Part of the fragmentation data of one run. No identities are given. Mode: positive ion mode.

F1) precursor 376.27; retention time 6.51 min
strong (>30%): 376.27
medium (5-30%): 209.17 292.23
weak (<5%): 125.14

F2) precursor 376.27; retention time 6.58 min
strong (>30%): 376.27
medium (5-30%): 209.17 292.23 302.21
weak (<5%): 125.14

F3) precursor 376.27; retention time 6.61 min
strong (>30%): 376.27
medium (5-30%): 209.17 292.23 302.21
weak (<5%): 125.14

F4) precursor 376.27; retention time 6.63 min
strong (>30%): 376.27
medium (5-30%): 209.17 292.23 302.21
weak (<5%): 126.12

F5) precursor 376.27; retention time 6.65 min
strong (>30%): 376.27
medium (5-30%): 209.17 292.22 302.21
weak (<5%): 125.14

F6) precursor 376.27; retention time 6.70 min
strong (>30%): 376.27
medium (5-30%): 209.17 218.17 292.23 302.21
weak (<5%): 126.12

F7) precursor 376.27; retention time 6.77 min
strong (>30%): 376.27
medium (5-30%): 209.17 292.23 302.21
weak (<5%): 125.14

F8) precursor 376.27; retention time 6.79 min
strong (>30%): 376.27
medium (5-30%): 209.17 292.23 302.21
weak (<5%): 126.12

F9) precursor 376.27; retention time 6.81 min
strong (>30%): 376.27
medium (5-30%): 209.17 275.20 292.23 302.21
weak (<5%): 125.14

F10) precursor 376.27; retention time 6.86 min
strong (>30%): 376.27
medium (5-30%): 209.17 218.17 275.20 292.23 302.21
weak (<5%): 125.14

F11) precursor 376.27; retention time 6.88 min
strong (>30%): 376.27
medium (5-30%): 209.17 218.17 275.20 292.23 302.21
weak (<5%): 125.14

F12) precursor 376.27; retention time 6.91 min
strong (>30%): 376.27
medium (5-30%): 209.17 218.17 275.20 292.23 302.21
weak (<5%): 125.14

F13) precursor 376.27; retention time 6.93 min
strong (>30%): 376.27
medium (5-30%): 209.17 218.17 275.20 292.23 302.21
weak (<5%): 126.12

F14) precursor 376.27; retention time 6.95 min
strong (>30%): 376.27
medium (5-30%): 209.17 218.17 292.23 302.21
weak (<5%): 126.12

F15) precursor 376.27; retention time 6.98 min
strong (>30%): 376.27
medium (5-30%): 209.17 218.17 275.20 292.23 302.21
weak (<5%): 125.14

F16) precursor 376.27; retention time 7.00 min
strong (>30%): 376.27
medium (5-30%): 209.17 218.17 275.20 292.23 302.21
weak (<5%): 126.12

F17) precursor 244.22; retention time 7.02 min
strong (>30%): 226.22
medium (5-30%): 83.18 95.17 97.18 121.17 163.20 180.22 208.21

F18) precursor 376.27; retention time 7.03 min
strong (>30%): 376.27
medium (5-30%): 209.17 218.17 275.20 292.23 302.21
weak (<5%): 125.14

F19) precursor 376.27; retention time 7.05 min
strong (>30%): 376.27
medium (5-30%): 209.17 218.17 275.20 292.23 302.21
weak (<5%): 125.14

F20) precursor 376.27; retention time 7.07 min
strong (>30%): 376.27
medium (5-30%): 209.17 218.17 275.20 292.23 302.21
weak (<5%): 125.14

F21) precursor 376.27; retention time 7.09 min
strong (>30%): 376.27
medium (5-30%): 209.17 218.17 275.20 292.22 302.21
weak (<5%): 125.14

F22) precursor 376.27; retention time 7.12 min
strong (>30%): 376.27
medium (5-30%): 209.17 218.17 275.20 292.23 302.21
weak (<5%): 125.14

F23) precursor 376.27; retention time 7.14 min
strong (>30%): 376.27
medium (5-30%): 125.14 209.17 218.17 275.20 292.23 302.21

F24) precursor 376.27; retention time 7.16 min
strong (>30%): 376.27
medium (5-30%): 209.17 218.17 275.20 292.23 302.21
weak (<5%): 125.14

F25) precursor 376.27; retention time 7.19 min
strong (>30%): 376.27
medium (5-30%): 209.17 218.17 275.20 292.23 302.21
weak (<5%): 125.14

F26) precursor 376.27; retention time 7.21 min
strong (>30%): 376.27
medium (5-30%): 209.17 218.17 275.20 292.23 302.21
weak (<5%): 125.14

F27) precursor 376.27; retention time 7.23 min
strong (>30%): 376.27
medium (5-30%): 209.17 218.17 275.20 292.23 302.21
weak (<5%): 125.14

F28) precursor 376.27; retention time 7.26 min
strong (>30%): 376.27
medium (5-30%): 209.17 218.17 275.20 292.23 302.21
weak (<5%): 125.14

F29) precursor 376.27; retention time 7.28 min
strong (>30%): 376.27
medium (5-30%): 209.17 218.17 275.20 292.23 302.21
weak (<5%): 126.12

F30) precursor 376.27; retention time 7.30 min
strong (>30%): 376.27
medium (5-30%): 209.17 218.17 275.20 292.23 302.21
weak (<5%): 125.14

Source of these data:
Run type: medium control
Material: culture supernatant and cell pellet extract
Strain: SCSIO 001680 (strain 63)
Method: positive mode LC-MS/MS
Medium: SM10
Time: 12 days
Data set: Streptomyces sp. SCSIO 001680 associated with nudibranch
Repository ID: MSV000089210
